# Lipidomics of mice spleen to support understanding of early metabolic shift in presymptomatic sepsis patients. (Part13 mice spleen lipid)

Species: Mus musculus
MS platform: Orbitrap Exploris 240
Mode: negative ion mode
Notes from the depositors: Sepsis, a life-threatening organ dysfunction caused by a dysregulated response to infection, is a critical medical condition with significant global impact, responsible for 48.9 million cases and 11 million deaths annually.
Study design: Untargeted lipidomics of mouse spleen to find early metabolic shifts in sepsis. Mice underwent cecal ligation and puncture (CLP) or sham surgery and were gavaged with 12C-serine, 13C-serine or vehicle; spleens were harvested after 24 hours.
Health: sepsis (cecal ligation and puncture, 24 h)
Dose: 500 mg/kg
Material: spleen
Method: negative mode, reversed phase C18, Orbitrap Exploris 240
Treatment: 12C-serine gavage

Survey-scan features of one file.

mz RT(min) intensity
908.976 4.92 4.3e5
201.071 4.92 4.2e5
948.117 4.92 3.1e5
310.931 4.92 2.7e5
699.094 4.93 2.4e6
877.113 4.93 1.4e6
806.135 4.93 1.3e6
581.049 4.93 1.2e6
903.979 4.93 1.1e6
807.136 4.93 1.1e6
928.032 4.93 1.1e6
717.105 4.93 1.0e6
851.109 4.93 8.1e5
940.089 4.93 6.4e5
787.147 4.93 6.4e5
930.060 4.93 4.7e5
949.120 4.93 4.3e5
869.008 4.93 4.3e5
791.238 4.93 4.3e5
955.096 4.93 3.4e5
912.017 4.93 3.4e5
905.978 4.94 1.4e6
653.087 4.94 1.1e6
849.110 4.94 9.9e5
729.177 4.94 8.9e5
850.112 4.94 8.7e5
871.006 4.94 6.0e5
919.166 4.94 4.2e5
974.018 4.94 3.8e5
599.060 4.94 3.1e5
934.067 4.95 1.1e6
783.112 4.95 9.8e5
845.532 4.95 7.8e5
975.021 4.95 4.7e5
729.084 4.95 4.7e5
963.990 4.95 3.6e5
932.058 4.95 3.2e5
881.036 4.95 3.1e5
984.050 4.95 3.1e5
815.140 4.95 3.0e5
462.116 4.95 2.9e5
880.039 4.95 2.8e5
904.984 4.96 7.9e5
938.090 4.96 7.2e5
699.185 4.96 5.2e5
870.009 4.97 4.4e5
828.094 4.97 2.7e5
655.066 4.99 3.4e5
910.022 4.99 2.8e5
820.064 5.00 3.4e5
920.031 5.01 6.0e5
908.025 5.01 2.8e5
794.172 5.02 4.8e5
566.443 5.02 2.7e5
793.169 5.03 5.1e5
829.134 5.04 4.6e5
858.087 5.05 8.5e5
848.057 5.05 8.2e5
235.926 5.05 3.7e5
1007.148 5.08 3.0e5
917.097 5.09 4.9e5
893.155 5.11 8.3e5
929.968 5.11 4.8e5
1067.114 5.11 4.1e5
927.970 5.11 4.0e5
839.083 5.11 3.8e5
922.080 5.11 3.6e5
803.105 5.12 2.0e6
849.111 5.12 1.4e6
727.110 5.12 6.6e5
991.097 5.12 3.5e5
989.098 5.12 3.2e5
937.999 5.12 2.9e5
1079.984 5.12 2.8e5
953.121 5.13 2.4e6
817.157 5.13 1.3e6
999.130 5.13 1.1e6
579.070 5.13 3.4e5
728.108 5.14 1.5e6
747.115 5.14 6.7e5
722.087 5.14 3.4e5
339.200 5.14 3.0e5
756.005 5.14 2.7e5
821.533 5.15 1.4e6
788.073 5.15 1.2e6
738.135 5.15 1.1e6
745.117 5.15 1.0e6
653.180 5.15 9.0e5
769.146 5.15 7.9e5
669.123 5.15 6.3e5
219.845 5.15 5.5e5
798.101 5.15 5.2e5
689.156 5.15 4.3e5
774.066 5.15 4.2e5
693.997 5.15 4.2e5
792.073 5.15 4.1e5
691.155 5.15 4.0e5
712.059 5.15 4.0e5
662.084 5.15 4.0e5
221.842 5.15 4.0e5
767.173 5.15 3.0e5
709.181 5.15 2.7e5
588.467 5.15 2.7e5
795.517 5.16 2.0e6
667.135 5.16 1.1e6
746.116 5.16 8.2e5
764.037 5.16 6.6e5
242.943 5.16 5.4e5
325.184 5.16 5.2e5
210.950 5.16 4.8e5
507.121 5.16 3.9e5
778.045 5.16 3.5e5
690.157 5.16 3.3e5
461.116 5.17 1.2e6
579.161 5.17 7.8e5
623.168 5.17 5.0e5
371.066 5.17 4.7e5
655.064 5.17 4.5e5
731.175 5.17 4.4e5
754.008 5.17 3.1e5
748.115 5.17 3.1e5
916.006 5.18 9.7e5
859.133 5.18 5.8e5
924.051 5.18 5.8e5
907.117 5.18 5.6e5
799.140 5.18 5.1e5
695.995 5.18 4.7e5
905.977 5.18 3.7e5
950.161 5.18 3.1e5
533.155 5.18 2.7e5
914.009 5.19 7.5e5
766.034 5.19 4.6e5
818.066 5.19 4.3e5
934.083 5.19 4.2e5
881.518 5.19 4.1e5
808.037 5.19 3.9e5
719.047 5.19 3.1e5
871.143 5.19 2.8e5
949.163 5.19 2.8e5
205.840 5.19 2.6e5
996.095 5.20 6.0e5
769.502 5.20 4.0e5
977.170 5.20 3.6e5
221.025 5.20 2.8e5
256.955 5.21 3.7e5
207.837 5.23 2.8e5
840.008 5.25 1.0e6
755.114 5.25 1.0e6
838.011 5.25 8.5e5
829.115 5.25 7.3e5
774.038 5.25 4.8e5
848.040 5.25 4.4e5
829.980 5.25 4.0e5
827.981 5.25 3.2e5
595.100 5.27 4.6e5
824.547 5.27 2.6e5
831.111 5.28 9.4e5
892.010 5.28 6.9e5
833.034 5.29 1.4e6
803.122 5.29 9.7e5
893.008 5.29 8.1e5
891.008 5.29 7.4e5
849.110 5.29 5.3e5
828.095 5.29 3.5e5
886.064 5.29 3.3e5
227.494 5.29 3.1e5
203.087 5.30 2.1e6
654.087 5.30 1.8e6
744.051 5.30 1.5e6
810.132 5.30 1.4e6
815.141 5.30 1.2e6
802.122 5.30 1.0e6
746.553 5.30 5.7e5
201.071 5.30 5.1e5
781.065 5.30 4.5e5
828.152 5.30 4.1e5
834.109 5.30 3.9e5
929.016 5.30 2.8e5
653.087 5.31 2.6e6
811.128 5.31 2.0e6
835.031 5.31 1.7e6
841.032 5.31 3.7e5
902.037 5.31 2.7e5
873.999 5.32 1.7e6
876.037 5.32 7.6e5
745.549 5.32 7.2e5
203.074 5.32 6.5e5
866.008 5.32 6.5e5
938.042 5.32 5.0e5
903.035 5.32 3.0e5
930.013 5.33 5.1e5
928.012 5.33 3.8e5
835.109 5.36 3.6e5
839.505 5.36 3.1e5
818.068 5.37 3.7e5
806.497 5.38 1.2e6
934.080 5.38 3.7e5
800.142 5.38 3.4e5
898.559 5.39 9.9e5
924.057 5.39 6.4e5
